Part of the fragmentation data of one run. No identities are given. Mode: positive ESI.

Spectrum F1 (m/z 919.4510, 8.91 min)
MZ: 919.454 103.076 147.101 89.060 147.047 95.016 104.079 133.086 225.042 299.062 87.045 91.058 285.010 117.091 447.346 167.055 145.068 227.023 359.030 191.074 195.051
Height: 100 76 15 8 6 5 4 4 4 3 3 3 3 2 2 2 2 2 2 2 2

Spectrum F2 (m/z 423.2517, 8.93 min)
MZ: 359.209 189.006 174.990 377.219 173.011 177.008 341.198 203.021 103.076 158.995 361.204 360.212 116.972 191.004 395.229 116.985 145.016 187.029 185.011 191.024 378.222 131.000 181.055 379.215 176.988 199.026 195.068 358.211
Height: 100 79 67 61 49 48 33 33 30 28 28 26 24 23 22 22 20 20 20 19 19 18 18 17 17 17 17 14

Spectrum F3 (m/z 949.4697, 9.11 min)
MZ: 949.464 103.076 147.101 89.060 147.047 104.079 133.086 95.016 667.384 87.044 225.043 91.058 299.062 117.091 447.348 167.056 359.030 177.112 145.068 148.105 285.010
Height: 100 70 14 9 5 5 4 4 4 3 3 3 3 2 2 2 2 2 1 1 1

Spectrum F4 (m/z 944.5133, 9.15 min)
MZ: 103.076 147.101 299.061 167.055 89.060 147.047 133.086 104.079 225.043 300.062 87.045 117.091 149.045 91.058 95.016 191.073 115.076 159.103 369.121 447.346 237.078 195.050 944.504 249.079
Height: 100 23 21 16 12 8 7 5 5 5 5 5 4 4 4 4 4 3 3 3 3 3 2 2

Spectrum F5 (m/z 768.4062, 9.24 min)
MZ: 103.076 147.101 299.061 167.055 147.047 237.079 225.043 104.079 89.060 311.097 149.045 207.086 300.062 191.073 768.405 115.075 159.101 133.086 95.016 255.090 87.044 251.112 91.058 195.050 181.071 117.091
Height: 100 26 13 12 8 6 5 5 5 4 4 4 4 4 3 3 3 3 3 3 3 3 2 2 2 2

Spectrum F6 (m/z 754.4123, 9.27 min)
MZ: 103.076 147.101 89.060 147.047 95.016 133.086 104.080 91.058 225.042 87.045 167.055 309.278 299.061 117.091 145.070 447.346 195.050 191.074
Height: 100 21 12 8 8 7 6 6 5 4 4 3 3 3 3 3 3 3

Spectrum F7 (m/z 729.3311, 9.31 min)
MZ: 729.333 103.076 147.101 89.060 447.256 147.047 95.016 133.086 91.058 225.042 104.079 87.044 145.068 167.055 299.063 195.050 309.278 285.010 447.345 191.073 448.260 355.067 117.091 359.029 177.112 227.022 189.094 169.035
Height: 100 36 8 6 5 4 4 3 2 2 2 2 2 1 1 1 1 1 1 1 1 1 1 1 1 1 1 1

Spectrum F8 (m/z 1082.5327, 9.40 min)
MZ: 103.076 1082.527 255.232 309.278 147.101 89.061 133.086 95.016 256.235 147.049 104.079 310.282 283.263 225.043 87.045 117.092 91.059 281.252 167.057 447.353 191.076 255.207 285.012 227.025
Height: 100 88 43 34 19 11 7 7 6 6 5 5 5 4 4 4 3 3 3 3 3 2 2 2

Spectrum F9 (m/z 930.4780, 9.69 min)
MZ: 103.076 147.101 239.095 299.061 147.047 89.060 167.055 91.058 104.079 95.016 133.086 225.043 191.073 115.076 87.045 237.079 117.091 159.101 221.088 240.096 195.050 447.346 300.062 355.070 285.009 930.476 149.047
Height: 100 24 16 10 9 8 7 6 5 5 5 4 4 4 4 3 3 3 3 3 3 3 3 2 2 2 2

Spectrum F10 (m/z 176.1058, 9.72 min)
MZ: 135.079 176.106 134.071 82.053 95.061 94.053 136.086 108.068 153.089 93.045 161.082 120.056 122.071 136.074 83.061 110.072 148.087 149.082 137.082 97.076 107.061 109.077 81.045 108.056 96.069 109.040 150.103 137.094
Height: 100 66 52 36 21 15 11 10 9 9 9 7 6 5 4 4 4 4 4 3 3 3 3 3 3 3 2 2

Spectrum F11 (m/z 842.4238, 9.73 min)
MZ: 103.076 147.101 239.095 299.061 147.047 167.055 237.079 89.060 91.058 104.079 95.016 225.043 191.073 87.045 115.076 311.103 195.050 181.071 133.086 842.423 240.095 117.091 207.087 159.102 447.347 221.088 251.112 285.009
Height: 100 26 12 11 9 7 6 6 5 5 5 5 4 3 3 3 3 3 3 3 3 3 3 3 2 2 2 2

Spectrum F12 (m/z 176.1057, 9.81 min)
MZ: 135.079 176.106 134.071 82.053 95.061 94.053 136.086 108.068 161.082 153.089 93.045 120.056 122.071 136.074 83.061 149.082 97.076 148.087 110.072 107.061 137.082 109.077 96.069 108.057 137.095 81.045 109.040
Height: 100 67 51 34 20 14 10 9 9 8 8 7 6 4 4 4 3 3 3 3 3 3 3 3 2 2 2

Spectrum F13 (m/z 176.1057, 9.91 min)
MZ: 135.079 176.106 134.071 82.053 95.061 94.053 136.085 161.082 108.068 153.089 93.045 120.056 122.071 136.074 83.061 137.082 110.072 97.076 148.087 96.069 109.077 149.082 107.061 108.056 81.045 137.095 109.040 150.102
Height: 100 72 52 38 23 15 11 10 10 9 8 8 5 5 4 4 4 4 4 3 3 3 3 3 3 3 2 2

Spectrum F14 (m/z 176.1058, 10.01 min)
MZ: 135.079 176.106 134.071 82.053 95.061 94.053 136.086 108.068 161.082 93.045 153.089 120.056 122.071 83.061 136.074 149.082 110.071 137.082 148.087 97.076 96.069 108.057 109.077 107.061 81.045 109.040 150.102 137.094
Height: 100 63 54 36 22 17 11 9 9 8 7 7 5 5 5 4 4 4 4 3 3 3 3 3 3 3 3 2

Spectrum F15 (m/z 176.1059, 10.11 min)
MZ: 135.079 176.106 134.071 82.053 95.061 94.053 136.085 108.068 93.045 161.082 153.089 120.056 122.071 136.074 83.061 137.082 110.072 149.082 148.087 97.076 109.040 81.045 109.077 96.069 107.061 137.095 150.102 108.057
Height: 100 58 56 30 20 18 10 9 9 8 8 6 5 4 4 4 3 3 3 3 3 3 3 3 3 2 2 2

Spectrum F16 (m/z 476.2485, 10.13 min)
MZ: 200.237 155.070 433.207 173.081 201.241 217.110 434.209 111.046 389.188 156.076 85.077 390.188 373.240 261.134 137.061 127.076 83.050 184.886
Height: 100 82 65 23 23 18 16 13 9 8 3 3 3 3 2 2 2 2

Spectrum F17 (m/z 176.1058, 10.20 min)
MZ: 135.079 134.071 176.106 82.053 95.061 94.053 136.085 108.068 161.082 93.045 120.056 153.090 122.071 136.074 110.072 83.061 137.082 149.082 107.061 148.087 97.076 109.077 81.045 109.040 96.069 137.094 108.057 150.102
Height: 100 61 60 34 22 19 11 10 9 9 7 7 6 5 4 4 4 4 4 4 3 3 3 3 3 3 2 2

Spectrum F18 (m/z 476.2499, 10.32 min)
MZ: 200.237 155.070 433.206 201.243 173.081 434.211 217.107 111.046 389.187 156.075 83.050 130.161 127.077 435.217 365.700 199.097 422.311 447.355 201.933
Height: 100 100 76 23 21 20 19 10 10 9 5 3 3 3 3 2 2 2 2

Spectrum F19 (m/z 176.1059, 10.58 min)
MZ: 135.079 176.106 134.071 82.053 95.061 94.053 136.085 108.068 161.082 153.089 93.045 120.056 122.071 136.074 149.082 83.061 137.082 110.072 148.087 97.076 107.061 81.045 96.069 108.056 109.077 109.040 137.094 150.102
Height: 100 64 50 33 20 16 10 9 8 8 8 6 5 4 4 4 3 3 3 3 3 3 3 3 3 2 2 2

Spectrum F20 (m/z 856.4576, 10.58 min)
MZ: 103.076 147.101 89.060 147.047 133.086 95.016 299.061 91.058 225.043 104.079 167.057 87.045 447.355 177.115 237.083 145.070 285.014 359.036 117.093 227.025 133.069
Height: 100 22 12 7 7 6 6 5 5 5 3 3 3 3 3 3 2 2 2 2 2

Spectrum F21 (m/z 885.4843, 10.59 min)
MZ: 103.076 147.101 89.060 95.016 133.086 147.049 225.043 104.079 299.061 91.059 87.045 167.056 285.014 447.356 117.092 195.053 237.083 227.025 191.076
Height: 100 19 11 7 7 6 5 5 5 4 4 3 3 3 3 2 2 2 2

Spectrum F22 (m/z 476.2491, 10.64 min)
MZ: 155.070 200.237 433.207 217.107 201.241 434.208 173.081 111.045 156.075 389.183 85.077 116.145 199.098 261.136 324.349 245.219 83.050 215.184 129.055
Height: 100 90 82 23 21 21 20 12 8 7 3 3 3 2 2 2 2 2 2

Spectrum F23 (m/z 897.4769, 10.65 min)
MZ: 103.076 147.102 89.060 147.047 309.279 95.016 133.086 104.079 299.061 91.058 225.042 87.045 167.058 447.356 359.034 117.092 145.069
Height: 100 19 13 8 7 7 6 6 5 4 4 3 3 3 2 2 2

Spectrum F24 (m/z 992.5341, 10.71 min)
MZ: 103.076 147.101 89.060 95.016 104.079 133.086 299.062 147.047 225.043 447.355 87.045 167.057 91.059 117.092 191.075
Height: 100 21 12 7 7 7 6 6 5 4 4 3 3 3 2

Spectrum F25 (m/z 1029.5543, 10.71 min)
MZ: 103.076 147.101 89.060 133.086 95.017 104.080 299.066 87.046 91.059 147.049 447.355 225.046
Height: 100 21 12 7 6 5 5 5 5 4 3 3

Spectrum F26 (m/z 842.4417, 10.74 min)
MZ: 103.076 147.101 89.060 95.016 133.086 147.047 91.058 299.061 225.046 104.080 87.045 227.025 363.205 195.051 117.092
Height: 100 17 11 7 7 6 6 5 5 5 4 3 3 3 2

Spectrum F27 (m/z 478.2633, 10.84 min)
MZ: 90.977 140.068 155.070 433.207 200.240 411.168 343.225 158.966 107.968 226.954 156.075 173.083 201.243 106.952 83.045 83.050
Height: 100 58 44 43 29 13 12 11 11 10 10 9 9 7 7 6

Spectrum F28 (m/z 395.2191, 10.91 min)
MZ: 331.177 349.188 189.006 174.990 173.011 116.972 177.008 367.198 158.995 203.021 351.185 334.811 333.180 350.190 116.986 330.819 191.024 145.016 191.004 332.183 313.167 187.026 130.161 176.988 209.087 185.013 170.998 332.821
Height: 100 92 82 78 63 47 44 36 33 30 29 27 26 26 25 25 25 23 23 22 22 21 19 17 17 16 16 15

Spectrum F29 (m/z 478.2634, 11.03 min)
MZ: 155.070 433.207 84.961 173.083 232.931 217.108 389.187 111.045 250.941 365.831 156.075 308.813 322.872 134.176 109.117
Height: 100 82 25 23 14 13 12 12 10 10 10 8 7 6 6

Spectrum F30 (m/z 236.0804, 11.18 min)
MZ: 213.922 155.070 236.080 201.922 203.938 163.027 231.933 169.933 183.912 226.893 113.964 214.085 111.044 193.100 173.081 219.933 155.976 84.961 159.069 131.976 208.886 159.971 101.061 214.926 129.056 181.041 213.893 197.893
Height: 100 52 49 24 24 21 21 17 15 15 14 14 12 11 11 10 10 9 7 7 7 7 7 6 6 6 6 6

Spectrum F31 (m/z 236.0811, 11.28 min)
MZ: 213.922 203.938 236.080 201.922 183.912 155.070 169.933 231.933 219.933 214.085 163.027 193.097 214.926 185.930 173.081 113.965 111.045 213.893 155.976 226.896 217.110 181.040 131.976 181.065 101.061 215.904 84.961
Height: 100 25 25 25 22 21 21 20 12 9 8 7 6 6 6 6 5 5 5 4 4 4 4 3 3 3 3

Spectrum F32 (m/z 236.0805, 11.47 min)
MZ: 213.922 201.922 203.938 169.933 183.912 231.933 155.070 236.080 219.933 185.928 214.923 163.027 214.085 193.098 111.044 173.080 213.894 129.056
Height: 100 25 21 21 19 16 15 15 10 7 7 6 5 4 4 4 4 2

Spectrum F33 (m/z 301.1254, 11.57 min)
MZ: 301.126 251.885 224.898 254.852 206.891 277.870 195.899 269.855 267.901 268.855 213.908 256.855 236.880 254.891 155.071 219.878 272.860 279.882 278.873 113.965 267.856 225.015 178.894 235.871 233.877 140.070 273.937 108.012
Height: 100 64 41 29 19 16 15 15 14 13 12 7 6 6 5 5 5 5 5 4 4 4 4 3 3 3 3 3

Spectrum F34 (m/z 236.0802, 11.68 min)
MZ: 213.922 201.922 203.938 183.912 236.080 169.933 231.933 155.070 219.933 163.028 214.926 214.085 185.928 173.083 111.044 193.097 186.938 181.064
Height: 100 24 22 20 19 18 18 14 10 7 7 6 5 4 4 4 3 2

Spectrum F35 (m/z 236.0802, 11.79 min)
MZ: 213.922 201.922 203.938 183.912 236.080 169.933 155.070 231.933 219.933 214.926 163.027 214.088 185.927 173.081 193.097 181.041 111.045 181.065 186.938 159.069
Height: 100 22 22 20 20 19 18 18 11 8 7 6 6 4 3 3 3 3 2 2

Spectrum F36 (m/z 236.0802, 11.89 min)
MZ: 213.922 201.922 236.080 203.938 169.933 155.070 183.912 231.933 219.933 163.028 214.926 214.089 185.928 173.081 193.098 181.064 213.894 181.040 186.938 111.045 129.056 84.961 156.075 172.058
Height: 100 26 23 20 20 20 18 17 12 8 7 6 5 5 4 3 3 3 3 2 2 2 2 2

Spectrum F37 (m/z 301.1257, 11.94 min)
MZ: 301.125 251.888 224.901 206.890 278.874 254.852 277.869 272.861 256.854 121.001 204.190 213.909 76.070
Height: 100 11 9 9 5 4 3 2 2 2 2 2 2

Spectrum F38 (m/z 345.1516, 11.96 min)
MZ: 345.151 155.072 322.868 173.083 294.872 217.109 111.045 84.907
Height: 100 11 8 8 3 3 3 1

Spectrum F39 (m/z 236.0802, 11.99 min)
MZ: 213.922 201.923 236.080 155.070 203.938 169.933 183.912 231.933 219.936 163.027 214.085 214.926 185.928 173.081 111.044 193.100 181.041 213.894 159.069 217.110 156.075 177.057
Height: 100 26 24 21 21 20 20 15 9 9 8 7 6 6 4 4 3 3 2 2 2 2

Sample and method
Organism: Homo sapiens
Acquired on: Q Exactive
Preparation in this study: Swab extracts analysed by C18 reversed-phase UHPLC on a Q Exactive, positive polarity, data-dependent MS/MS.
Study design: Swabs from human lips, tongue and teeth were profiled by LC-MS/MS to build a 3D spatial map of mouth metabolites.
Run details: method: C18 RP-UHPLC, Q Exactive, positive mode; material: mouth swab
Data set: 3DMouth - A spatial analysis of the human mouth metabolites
